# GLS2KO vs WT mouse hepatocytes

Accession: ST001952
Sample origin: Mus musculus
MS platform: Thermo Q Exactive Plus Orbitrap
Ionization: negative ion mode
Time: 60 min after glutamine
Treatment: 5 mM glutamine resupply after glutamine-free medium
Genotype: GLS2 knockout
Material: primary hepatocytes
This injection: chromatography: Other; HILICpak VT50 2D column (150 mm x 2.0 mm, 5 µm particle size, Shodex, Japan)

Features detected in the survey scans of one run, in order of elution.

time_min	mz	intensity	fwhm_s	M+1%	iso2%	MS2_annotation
2.14	65.0145	7.0e5	42	6	-
2.14	142.9962	6.9e5	13	-	-
2.14	327.9067	4.3e5	10	4	-
2.14	398.8553	4.1e5	13	-	-
2.14	242.0647	3.7e5	16	8	-
2.14	330.8676	3.6e5	14	-	-
2.14	110.0360	3.2e5	90	-	-
2.14	68.0142	3.0e5	44	-	-
2.15	113.1084	4.8e5	4	-	-
2.15	127.0511	4.6e5	4	-	-
2.15	106.0411	3.9e5	76	6	-	C5H4N3-
2.15	112.8627	3.6e5	5	-	-
2.15	126.7587	3.4e5	3	-	-
2.18	485.2829	3.6e6	3	-	-
2.18	182.9887	7.0e5	6	-	-	C3HF6O2-
2.28	327.2333	3.1e5	8	25	-	C22H31O2-
2.35	98.9491	2.5e6	86	-	-
2.38	100.9461	8.4e5	29	-	-
2.51	102.0561	3.4e5	26	-	-
2.57	89.0245	3.1e5	46	-	-
2.57	68.0142	2.6e5	34	-	-
2.62	65.0145	4.8e5	34	-	-
2.65	75.0088	1.3e6	32	-	-
2.75	126.7586	3.1e5	6	-	-
2.97	127.0510	3.9e5	6	-	-
2.97	126.7586	3.5e5	6	-	-
3.09	102.0561	4.5e5	36	-	-
3.26	65.0144	5.2e5	41	-	-
3.28	126.7588	3.5e5	7	-	-
3.32	127.0510	4.5e5	9	-	-
3.35	92.0254	2.4e6	73	-	-	C4H2N3-
3.35	69.0094	8.9e5	41	-	-
3.35	89.0245	3.0e5	61	-	-
3.35	68.0142	2.7e5	61	-	-
3.39	127.0509	2.7e5	4	-	-
3.44	126.9050	4.9e7	118	-	-
3.44	327.9068	1.1e6	46	-	-
3.44	341.9226	2.7e5	45	5	-
3.48	126.7586	2.8e5	4	-	-
3.50	127.0510	3.8e5	5	-	-
3.54	75.0087	1.7e6	41	-	-
3.61	127.0510	5.4e5	6	-	-
3.61	126.7585	4.0e5	8	-	-
3.73	126.7589	4.6e5	10	-	-
3.80	85.0044	2.6e6	19	-	-
3.80	92.0254	2.4e6	19	-	-	C4H2N3-
3.80	75.0088	1.7e6	19	-	-
3.80	65.0145	5.0e5	19	-	-
3.82	106.0411	3.2e5	61	-	-	C5H4N3-
3.91	98.9491	2.4e6	19	-	-
3.95	83.0251	7.0e5	44	-	-
3.95	68.0142	2.9e5	6	-	-
3.97	112.9857	6.1e6	25	-	-
3.97	85.0044	2.7e6	25	-	-	C2HN2O2-
3.97	92.0254	2.6e6	25	4	-	C4H2N3-
3.97	75.0087	2.1e6	25	-	-
3.97	69.0094	9.7e5	44	-	-
3.97	91.0037	2.9e5	166	-	-
3.98	126.7588	3.5e5	4	-	-
4.14	126.7588	3.2e5	8	-	-
4.25	98.9491	2.8e6	25	-	-
4.25	102.0561	5.2e5	65	-	-
4.25	127.0511	2.9e5	4	-	-
4.26	126.7591	2.9e5	3	-	-
4.41	112.9856	4.8e6	6	-	-
4.41	92.0254	2.7e6	6	4	-
4.41	83.0251	7.7e5	62	-	-
4.42	98.9490	3.5e6	6	-	-
4.42	85.0043	2.9e6	6	-	-
4.42	75.0087	2.2e6	6	-	-
4.42	69.0094	1.0e6	6	-	-
4.42	65.0144	5.3e5	31	-	-
4.42	126.7587	4.4e5	14	-	-
4.42	91.0037	2.9e5	6	-	-
4.42	68.0142	2.9e5	25	-	-
4.42	129.9756	2.7e5	3	-	-
4.45	127.0510	4.2e5	8	-	-
4.46	327.9067	1.2e6	16	4	-
4.46	146.9659	5.4e5	8	-	-
4.46	341.9225	2.7e5	16	-	-
4.48	211.8826	1.8e6	13	-	-
4.61	85.0043	2.9e6	56	2	-	C2HN2O2-
4.61	92.0254	2.6e6	56	-	-	C4H2N3-
4.61	65.0145	5.6e5	56	-	-
4.61	110.0360	2.8e5	106	-	-
4.67	126.7589	3.7e5	3	-	-
4.70	127.0514	5.0e5	4	-	-
4.73	126.7587	5.4e5	6	-	-
4.83	134.0471	5.1e5	22	6	-	C5H4N5-
4.83	261.9594	4.6e5	13	4	-
4.99	194.8925	6.3e5	64	-	-
5.01	127.0510	3.6e5	8	-	-
5.11	126.7595	3.7e5	7	-	-
5.11	127.0519	3.5e5	4	-	-
5.12	91.0037	3.5e5	80	3	-
5.13	126.7588	5.6e5	6	-	-
5.26	75.0087	3.4e6	56	-	-
5.26	130.0872	4.3e5	25	7	-
5.31	126.9050	7.2e7	95	-	-
5.31	276.7992	7.9e6	57	-	-
